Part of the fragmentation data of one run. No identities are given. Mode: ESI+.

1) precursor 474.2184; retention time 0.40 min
peak_mz;abundance
86.0963;307
87.1001;100
132.1008;1000
133.1046;150
229.1137;53

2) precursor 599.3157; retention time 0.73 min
peak_mz;abundance
129.1001;470
147.1131;98
184.0687;67
197.1275;321
198.1240;64
209.0905;181
225.1193;55
226.1232;70
244.1249;208
254.1142;104
261.1556;217
262.1455;66
323.1331;152
324.1243;92
339.1691;160
340.1644;74
341.1402;75
358.1707;57
375.1971;113
390.1807;59
408.1858;88
547.2433;63
565.2630;85
582.2888;104
583.2913;55
599.3158;1000

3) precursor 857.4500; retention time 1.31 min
peak_mz;abundance
175.1176;20
325.2172;9
368.2280;46
385.2552;10
439.2670;11
742.4047;17
743.4429;9
857.4492;1000

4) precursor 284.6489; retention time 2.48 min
peak_mz;abundance
70.0662;77
86.0966;235
87.0986;44
95.0596;48
110.0707;836
111.0738;99
153.1018;156
156.0762;1000
157.1350;81
166.0620;51
201.1066;71
269.1072;52

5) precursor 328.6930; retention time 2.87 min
peak_mz;abundance
61.0138;34
70.0661;163
84.0804;59
86.0980;101
98.0609;60
104.0516;229
115.0842;36
126.0530;78
127.0855;70
129.1012;164
130.0688;154
130.0848;191
132.0617;37
147.1111;486
148.1170;25
157.1322;182
158.0663;59
167.1186;45
175.0884;214
176.0934;34
185.1286;36
195.1109;61
203.0846;89
209.1271;51
213.1228;49
226.1562;142
227.1432;33
240.1701;117
241.1736;36
244.1648;1000
245.1682;178
246.1735;25
268.1650;46

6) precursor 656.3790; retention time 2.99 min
peak_mz;abundance
147.1132;55
175.0853;40
203.0828;138
226.1561;44
244.1629;331
245.1661;47
316.1692;59
339.1543;59
341.2176;1000
342.2196;208
347.6678;37
413.2243;52
454.2996;48
656.3783;349

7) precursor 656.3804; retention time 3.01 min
peak_mz;abundance
86.0969;37
175.0898;38
203.0824;138
226.1531;40
244.1653;365
298.1577;43
310.1691;32
316.1692;69
323.2066;47
341.2179;1000
342.2196;180
413.2229;48
454.3038;49
656.3795;380

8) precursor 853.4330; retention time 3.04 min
peak_mz;abundance
147.1157;38
185.1673;61
217.0787;37
231.0836;49
310.1730;158
311.1804;55
314.0928;68
328.1846;78
347.6664;50
445.1919;51
446.1875;42
526.2428;67
544.2690;116
641.2764;64
707.3260;55
853.4313;1000

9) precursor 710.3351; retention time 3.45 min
peak_mz;abundance
208.0837;29
312.1537;23
420.1936;27
464.2172;18
482.2222;16
500.2294;21
567.2435;16
593.2568;15
594.2651;16
608.2366;55
609.2452;18
611.2655;179
612.2689;57
638.2473;29
666.3094;32
667.3172;15
682.2684;29
707.3797;20
710.3350;1000

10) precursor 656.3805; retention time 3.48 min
peak_mz;abundance
86.0969;31
129.1031;30
147.1084;25
175.0881;46
203.0848;108
213.1264;29
226.1508;38
244.1649;360
245.1693;35
300.1389;38
316.1676;62
339.1546;24
341.2181;1000
342.2215;239
343.2241;20
410.2280;25
454.3091;21
656.3795;396

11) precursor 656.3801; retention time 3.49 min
peak_mz;abundance
86.0963;24
147.1113;30
175.0893;62
203.0846;111
244.1649;360
245.1693;36
300.1384;25
316.1714;27
323.2088;32
341.2185;1000
342.2200;194
343.2221;36
413.2224;21
454.3012;24
656.3809;371

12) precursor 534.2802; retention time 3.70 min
peak_mz;abundance
70.0665;41
127.0398;30
153.1014;40
157.1341;64
173.1278;32
179.1172;70
181.0956;42
191.1157;40
192.1029;55
201.1028;41
209.1273;95
247.1101;1000
248.1127;155
249.1044;64
273.1439;48
274.1856;31
289.1882;50
289.6897;36
336.1564;31
363.2381;43
375.2399;43
391.2321;188
392.2347;50
393.2467;66
403.2342;116
421.2454;285
422.2437;65
449.2397;42
462.2690;176
463.2789;36
464.2877;37
467.2456;31
474.2699;75
492.2809;243
493.2857;95
497.3465;36

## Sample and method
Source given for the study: food metagenome
Mass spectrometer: maXis
Run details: method: C18 reverse phase UHPLC, ESI positive, Bruker maXis impact HD; extract: ethanol-water (9:1); material: Infant_formula_NFS; food category: food_source_complex; setting: liquid
Project: GFOP - Food - Beverage - Data set 1
